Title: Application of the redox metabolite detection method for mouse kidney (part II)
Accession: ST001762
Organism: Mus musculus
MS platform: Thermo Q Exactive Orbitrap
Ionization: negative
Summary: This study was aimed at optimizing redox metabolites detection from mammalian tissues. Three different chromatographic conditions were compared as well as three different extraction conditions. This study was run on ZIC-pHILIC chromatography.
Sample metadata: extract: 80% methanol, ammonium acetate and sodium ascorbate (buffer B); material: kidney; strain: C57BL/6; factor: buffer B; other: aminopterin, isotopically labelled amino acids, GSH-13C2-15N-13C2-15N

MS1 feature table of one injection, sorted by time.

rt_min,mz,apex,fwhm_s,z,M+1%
6.12,112.988,2.6e5,38,-,-
6.12,149.047,2.3e5,19,-,-
6.12,150.040,1.9e5,19,-,-
6.12,495.119,1.6e5,19,-,-
6.12,361.089,1.0e5,15,-,-
6.12,200.174,8.1e4,10,-,-
6.12,121.041,6.9e4,6,-,-
6.12,187.098,6.8e4,6,-,-
6.15,143.046,4.5e5,26,-,-
6.15,190.036,3.6e5,40,-,-
6.15,99.009,2.9e5,50,-,-
6.15,114.936,2.5e5,66,-,-
6.15,320.162,2.2e5,11,1,21
6.15,340.071,1.8e5,15,1,7
6.15,477.088,1.2e5,12,-,-
6.15,135.037,9.1e4,6,-,-
6.15,433.086,8.4e4,15,-,-
6.15,368.078,7.5e4,10,-,-
6.15,169.087,6.7e4,7,-,-
6.17,351.050,4.1e5,16,-,-
6.17,225.065,2.7e5,18,1,11
6.17,144.111,1.0e5,21,-,-
6.17,265.093,9.6e4,20,-,-
6.20,432.085,6.5e5,21,-,-
6.20,336.058,6.1e5,17,-,-
6.20,340.104,4.9e5,18,1,16
6.20,175.025,4.4e5,32,-,-
6.20,154.058,4.0e5,19,-,-
6.20,249.055,2.1e5,18,-,-
6.20,379.100,2.0e5,19,-,-
6.20,130.999,1.8e5,27,-,-
6.20,116.018,1.6e5,16,-,-
6.20,305.063,1.3e5,19,-,-
6.20,176.002,1.3e5,21,-,-
6.20,86.000,1.3e5,44,-,-
6.20,199.016,1.2e5,28,-,-
6.20,370.065,1.2e5,15,-,-
6.20,408.061,1.2e5,15,-,-
6.20,173.057,1.0e5,24,-,-
6.20,322.060,9.4e4,16,1,36
6.20,384.061,9.0e4,16,-,-
6.20,169.098,8.6e4,28,-,-
6.20,125.900,8.1e4,6,-,-
6.22,255.365,8.6e4,5,-,-
6.22,189.029,5.3e5,19,-,-
6.22,111.009,5.1e5,32,-,-
6.22,255.032,3.8e5,28,-,-
6.22,412.056,3.0e5,24,-,-
6.22,865.182,1.6e5,24,1,38
6.22,332.063,1.5e5,10,-,-
6.22,141.019,1.2e5,22,-,-
6.22,341.037,9.5e4,20,-,-
6.22,378.068,8.7e4,10,-,-
6.22,271.007,8.6e4,19,1,5
6.22,366.105,7.7e4,23,-,-
6.22,259.965,6.7e4,25,-,-
6.25,361.042,4.5e5,21,1,16
6.25,338.073,2.1e5,20,-,-
6.25,83.014,1.6e5,28,-,-
6.25,179.030,1.6e5,24,-,-
6.25,136.040,1.5e5,6,-,-
6.25,116.935,1.1e5,35,-,-
6.25,308.078,1.0e5,10,-,-
6.25,203.020,1.0e5,25,-,-
6.25,418.184,9.9e4,18,-,-
6.25,365.037,8.5e4,7,-,-
6.25,98.001,7.6e4,21,-,-
6.25,180.976,6.9e4,13,-,-
6.27,397.039,6.9e4,12,1,36
6.27,432.587,2.2e5,22,1,17
6.27,250.021,1.2e5,15,-,-
6.27,143.035,1.1e5,41,-,-
6.27,391.155,8.5e4,18,-,-
6.27,241.039,6.9e4,10,-,-
6.27,253.047,6.8e4,15,-,-
6.30,145.014,2.6e5,87,-,-
6.30,255.366,9.1e4,7,-,-
6.30,91.040,8.3e4,15,-,-
6.30,169.087,8.1e4,39,-,-
6.30,160.033,8.0e4,21,-,-
6.30,167.035,7.1e4,18,-,-
6.32,317.019,3.4e5,13,1,11
6.32,148.986,2.8e5,19,-,-
6.32,137.036,2.2e5,21,-,-
6.32,130.023,1.6e5,56,-,-
6.32,113.024,9.9e4,56,-,-
6.32,125.900,9.5e4,6,-,-
6.32,404.195,9.3e4,12,-,-
6.32,311.062,8.4e4,11,-,-
6.32,359.027,7.6e4,15,-,-
6.32,265.002,6.7e4,9,-,-
6.34,85.030,3.0e5,90,-,-
6.34,101.061,2.5e5,117,-,-
6.34,373.055,2.3e5,12,1,12
6.34,207.051,2.0e5,25,-,-
6.34,107.934,1.3e5,87,-,-
6.34,284.125,9.6e4,18,-,-
6.37,102.020,1.5e5,33,-,-
6.37,346.082,9.3e4,9,-,-
6.37,213.186,7.6e4,21,-,-
6.39,338.048,2.2e5,18,-,-
6.39,187.035,1.7e5,19,-,-
6.39,383.047,9.7e4,30,-,-
6.39,190.044,8.7e4,15,-,-
6.39,203.067,8.5e4,34,-,-
6.39,139.999,6.7e4,15,-,-
6.42,228.993,9.7e4,16,-,-
6.42,125.900,7.5e4,6,-,-
6.44,147.030,5.5e5,102,-,-
6.44,421.183,4.4e5,25,-,-
6.44,186.025,3.6e5,21,-,-
6.44,236.005,2.2e5,50,-,-
6.44,216.099,1.2e5,18,-,-
6.44,134.028,9.8e4,16,-,-
6.44,408.116,9.6e4,12,1,43
6.44,99.045,9.4e4,34,-,-
6.47,154.051,2.8e5,19,-,-
6.47,207.004,2.5e5,18,-,-
6.47,105.936,2.4e5,124,-,-
6.47,199.098,1.8e5,34,-,-
6.47,464.189,1.7e5,19,-,-
6.47,96.985,9.9e4,108,-,-
6.47,398.125,9.3e4,9,-,-
6.47,381.116,9.1e4,18,-,-
6.49,358.988,8.5e4,15,-,-
6.49,226.997,3.1e5,21,1,6
6.49,406.113,3.1e5,13,-,-
6.49,243.082,6.8e4,18,-,-
6.52,221.067,1.3e5,18,-,-
6.54,228.999,1.4e5,18,-,-
6.54,422.187,8.6e4,16,-,-
6.54,125.900,6.7e4,7,-,-
6.57,242.078,5.8e5,21,-,-
6.57,151.019,1.2e5,7,-,-
6.57,457.157,8.8e4,12,1,31
6.59,359.039,1.1e5,19,-,-
6.59,404.168,1.0e5,27,-,-
6.59,836.156,1.0e5,22,-,-
6.59,223.029,7.8e4,9,-,-
6.59,267.098,6.8e4,22,-,-
6.62,283.078,5.8e5,73,1,9
6.62,337.056,3.5e5,12,1,8
6.62,417.572,3.2e5,18,2,30
6.62,372.117,2.0e5,17,1,16
6.62,145.062,7.4e4,24,-,-
6.62,241.957,7.2e4,6,-,-
6.62,412.110,7.1e4,22,-,-
6.62,157.026,7.1e4,9,-,-
6.62,88.988,6.7e4,24,-,-
6.64,189.088,6.4e5,24,1,8
6.64,217.108,2.7e5,21,-,-
6.64,151.019,2.6e5,12,-,-
6.64,158.046,1.7e5,19,-,-
6.64,341.122,1.1e5,10,-,-
6.64,155.108,9.4e4,70,-,-
6.64,157.572,8.2e4,13,-,-
6.67,380.157,1.5e5,16,1,17
6.67,228.975,1.2e5,19,-,-
6.67,252.993,1.1e5,18,-,-
6.67,200.174,6.9e4,19,-,-
6.69,316.152,2.7e5,18,-,-
6.69,192.023,1.9e5,34,-,-
6.69,364.982,1.8e5,27,-,-
6.69,222.098,1.6e5,25,-,-
6.69,350.110,1.6e5,14,-,-
6.69,244.066,1.5e5,20,-,-
6.69,160.950,1.1e5,61,-,-
6.69,343.054,1.0e5,21,-,-
6.69,132.030,9.9e4,19,-,-
6.69,281.112,9.0e4,13,-,-
6.69,223.046,8.5e4,15,-,-
6.69,157.051,6.8e4,33,-,-
6.69,258.044,6.7e4,7,-,-
6.72,293.114,5.3e5,18,1,18
6.72,151.032,3.0e5,18,-,-
6.72,100.041,1.2e5,34,-,-
6.74,260.133,2.7e5,16,-,-
6.74,108.020,2.4e5,22,-,-
6.74,180.034,1.5e5,24,-,-
6.74,294.994,1.4e5,28,-,-
6.74,133.087,9.3e4,52,-,-
6.74,149.995,7.8e4,33,-,-
6.77,303.060,6.7e5,21,-,-
6.77,213.001,4.1e5,22,-,-
6.77,192.034,3.0e5,37,-,-
6.77,150.042,2.3e5,21,-,-
6.77,235.009,1.3e5,19,-,-
6.77,372.971,7.1e4,7,-,-
6.79,341.016,1.3e5,16,-,-
6.81,304.063,7.5e4,14,-,-
6.82,344.067,1.9e5,12,-,-
6.82,149.046,1.9e5,21,-,-
6.82,347.024,1.7e5,18,-,-
6.82,299.136,1.4e5,16,-,-
6.82,188.982,1.4e5,21,-,-
6.82,207.045,1.0e5,33,-,-
6.82,452.593,8.7e4,16,-,-
6.82,188.101,8.0e4,15,-,-
6.84,151.033,3.2e5,15,-,-
6.84,327.012,3.0e5,15,1,10
6.84,366.980,9.5e4,25,-,-
6.84,215.997,8.3e4,16,-,-
6.84,174.012,6.8e4,22,-,-
6.86,187.098,6.0e5,24,-,-
6.86,249.055,2.6e5,18,-,-
6.86,146.082,2.0e5,24,-,-
6.86,239.959,1.4e5,26,-,-
6.86,233.030,1.4e5,18,-,-
6.86,348.994,1.1e5,13,-,-
6.86,160.025,8.5e4,22,-,-
6.89,214.022,3.7e5,27,-,-
6.89,151.020,3.0e5,13,-,-
6.89,385.112,1.5e5,15,-,-
6.89,93.045,9.4e4,19,-,-
6.91,173.057,5.7e5,19,-,-
6.91,102.056,1.3e5,36,-,-
6.91,306.033,1.0e5,18,1,28
6.94,171.103,3.3e5,28,-,-
6.94,133.014,1.7e5,95,-,-
6.94,116.929,9.3e4,59,-,-
6.96,345.023,4.6e5,21,-,-
6.96,174.978,3.8e5,19,-,-
6.96,374.086,2.7e5,20,1,16
6.96,214.970,1.3e5,16,-,-
6.96,155.000,1.2e5,16,-,-
6.96,159.066,8.5e4,22,-,-
6.96,280.942,8.3e4,13,-,-
6.96,125.036,8.0e4,25,-,-
6.96,78.959,7.3e4,10,-,-
6.96,298.914,6.8e4,25,-,-
6.99,105.019,5.6e5,6,-,-
6.99,153.999,3.3e5,21,-,-
6.99,328.981,9.5e4,9,-,-
6.99,125.900,7.3e4,9,-,-
7.01,143.046,6.7e5,19,1,7
7.01,387.082,5.8e5,13,1,10
7.01,298.094,9.6e4,15,-,-
7.03,296.074,5.0e5,18,1,11
7.03,269.055,7.2e4,12,-,-
7.04,128.072,1.6e5,18,-,-
7.04,138.942,8.1e4,47,-,-
7.04,285.073,7.1e4,18,-,-
7.04,169.087,6.9e4,6,-,-
7.04,255.060,6.7e4,14,-,-
7.06,175.072,4.9e5,19,1,9
7.06,122.086,3.1e5,18,-,-
7.06,393.084,2.7e5,15,1,11
7.06,132.067,2.0e5,13,-,-
7.06,302.161,1.6e5,15,-,-
7.06,287.994,1.6e5,23,1,15
7.06,326.961,1.2e5,16,-,-
7.09,285.998,3.7e5,22,-,-
7.09,96.978,3.0e5,22,-,-
7.09,242.008,1.4e5,15,-,-
7.09,140.978,1.4e5,49,-,-
7.09,204.913,1.2e5,36,-,-
7.09,177.041,8.7e4,27,-,-
7.09,173.958,8.4e4,52,-,-
7.11,339.105,1.1e5,9,-,-
7.11,154.947,1.5e5,42,-,-
7.11,215.093,1.0e5,21,-,-
7.11,237.041,9.9e4,15,-,-
7.14,174.072,1.1e5,16,-,-
7.14,105.015,9.6e4,6,-,-
7.14,184.968,6.7e4,10,-,-
7.16,304.067,1.2e5,21,-,-
7.16,235.954,8.4e4,30,-,-
7.16,135.045,7.3e4,50,-,-
7.18,283.088,2.3e5,21,-,-
7.19,242.080,6.7e5,16,1,11
7.19,114.056,4.6e5,4,-,-
7.19,84.009,3.6e5,73,-,-
7.19,217.035,2.9e5,21,-,-
7.19,234.008,2.7e5,20,-,-
7.19,228.932,1.1e5,25,-,-
7.19,170.997,7.6e4,33,-,-
7.21,302.055,2.0e5,17,-,-
7.21,806.137,3.8e5,16,-,-
7.21,305.980,1.8e5,14,-,-
7.21,105.015,1.5e5,9,-,-
7.21,219.099,9.8e4,28,-,-
7.21,142.051,6.8e4,16,-,-
7.24,286.970,6.2e5,15,-,-
7.24,300.040,4.0e5,44,-,-
7.24,303.985,4.0e5,16,-,-
7.24,455.098,3.7e5,17,-,-
7.24,207.997,3.3e5,19,-,-
7.24,349.151,1.8e5,14,-,-
7.24,285.974,1.8e5,14,-,-
7.24,87.131,1.4e5,18,-,-
7.24,87.129,1.1e5,18,-,-
7.24,352.089,1.0e5,32,1,7
7.24,382.174,7.5e4,15,1,31
7.24,329.063,7.0e4,16,-,-
7.24,382.959,6.8e4,14,-,-
7.24,213.186,6.7e4,68,-,-
7.25,437.087,1.7e5,19,1,25
7.26,95.980,5.1e5,163,-,-
7.26,105.023,1.3e5,16,-,-
7.26,807.139,1.2e5,19,-,-
7.26,240.015,1.1e5,16,-,-
7.26,828.118,1.1e5,15,-,-
7.26,279.036,7.8e4,24,-,-
7.28,243.992,1.3e5,17,-,-
7.28,196.073,1.2e5,15,-,-
7.28,233.048,9.6e4,9,-,-
7.28,330.980,9.0e4,12,-,-
7.28,209.993,8.2e4,16,-,-
7.28,287.970,8.1e4,12,1,9
7.28,276.019,7.9e4,13,-,-
7.28,456.101,7.8e4,14,-,-
7.28,212.024,7.3e4,18,-,-
7.28,284.125,7.2e4,28,-,-
7.31,253.002,2.3e5,12,-,-
7.31,414.132,1.8e5,16,1,25
7.31,227.045,1.8e5,12,2,17
7.31,277.057,1.7e5,27,-,-
7.31,410.564,1.5e5,14,2,33
7.31,305.032,1.1e5,3,-,-
7.31,131.016,8.7e4,13,-,-
7.31,346.056,8.5e4,28,-,-
7.31,255.110,7.0e4,24,-,-
7.33,179.056,4.7e5,21,-,-
7.33,297.047,3.8e5,26,-,-
7.33,432.085,1.8e5,10,-,-
7.33,150.564,1.2e5,19,-,-
7.33,189.077,8.8e4,24,-,-
7.33,72.993,8.4e4,31,-,-
7.33,204.030,8.4e4,15,-,-
7.36,120.070,1.9e5,18,-,-
7.36,127.040,1.2e5,22,-,-
7.36,306.978,9.7e4,17,-,-
7.36,206.031,8.3e4,28,-,-
7.36,266.077,7.8e4,12,-,-
7.36,145.062,7.1e4,24,-,-
7.36,245.030,6.7e4,19,-,-
7.38,264.077,2.1e5,12,-,-
7.38,326.110,3.1e5,25,-,-
7.38,149.046,2.2e5,19,-,-
7.38,267.109,1.6e5,16,-,-
7.38,209.030,1.4e5,37,-,-
7.38,278.985,1.2e5,25,-,-
7.38,255.034,1.1e5,16,-,-
7.38,226.039,8.8e4,16,-,-
7.38,119.050,6.7e4,62,-,-
7.41,233.030,2.8e5,19,1,14
7.41,157.087,1.6e5,37,-,-
7.43,90.971,2.7e5,80,-,-
7.43,196.029,1.0e5,31,-,-
7.43,206.950,7.1e4,45,-,-
7.46,135.971,6.1e5,34,-,-
7.46,181.070,5.7e5,19,-,-
7.46,131.046,3.4e5,18,-,-
7.46,80.917,2.6e5,6,-,-
7.46,308.013,1.2e5,16,-,-
7.46,354.032,1.1e5,13,-,-
7.46,142.015,1.0e5,28,-,-
7.46,586.097,9.9e4,13,-,-
7.46,407.168,7.9e4,16,-,-
7.48,190.094,5.4e5,19,-,-
7.48,202.049,5.3e5,19,1,8
7.48,88.040,5.1e5,19,-,-
7.48,145.014,2.9e5,24,-,-
7.48,401.157,1.4e5,14,1,21
7.48,383.123,1.4e5,12,-,-
7.48,258.921,1.0e5,25,-,-
7.48,324.073,7.4e4,15,-,-
7.48,450.174,6.8e4,13,-,-
7.51,78.919,4.8e5,7,-,-
7.51,190.036,4.6e5,28,1,7
7.51,167.852,1.5e5,13,-,-
7.51,245.078,1.3e5,16,-,-
7.51,212.076,7.7e4,15,-,-
7.53,242.041,2.2e5,17,-,-
7.53,185.082,1.4e5,21,-,-
7.53,368.139,1.0e5,15,-,-
7.53,218.023,8.2e4,16,-,-
7.53,258.015,7.2e4,10,-,-
7.53,232.985,7.0e4,12,-,-
7.56,272.944,6.1e5,18,-,-
7.56,187.109,4.7e5,16,1,10
7.56,169.850,2.1e5,13,-,-
7.56,295.084,2.1e5,9,1,13
7.56,224.763,1.1e5,12,-,-
7.56,159.066,8.8e4,22,-,-
7.56,273.029,8.1e4,18,-,-
7.56,220.767,7.7e4,7,-,-
7.56,171.848,7.7e4,10,-,-
7.58,305.051,1.1e5,18,-,-
7.58,400.155,1.1e5,15,-,-
7.58,130.015,3.6e5,28,-,-
7.58,122.968,2.6e5,88,-,-
7.58,188.939,1.8e5,49,-,-
7.58,222.765,1.6e5,11,-,-
7.58,156.943,1.3e5,58,-,-
7.58,216.099,1.1e5,22,-,-
7.58,141.092,9.9e4,40,-,-
7.60,261.025,1.3e5,27,-,-
7.61,78.919,6.5e5,15,-,-
7.61,270.946,5.9e5,18,1,9
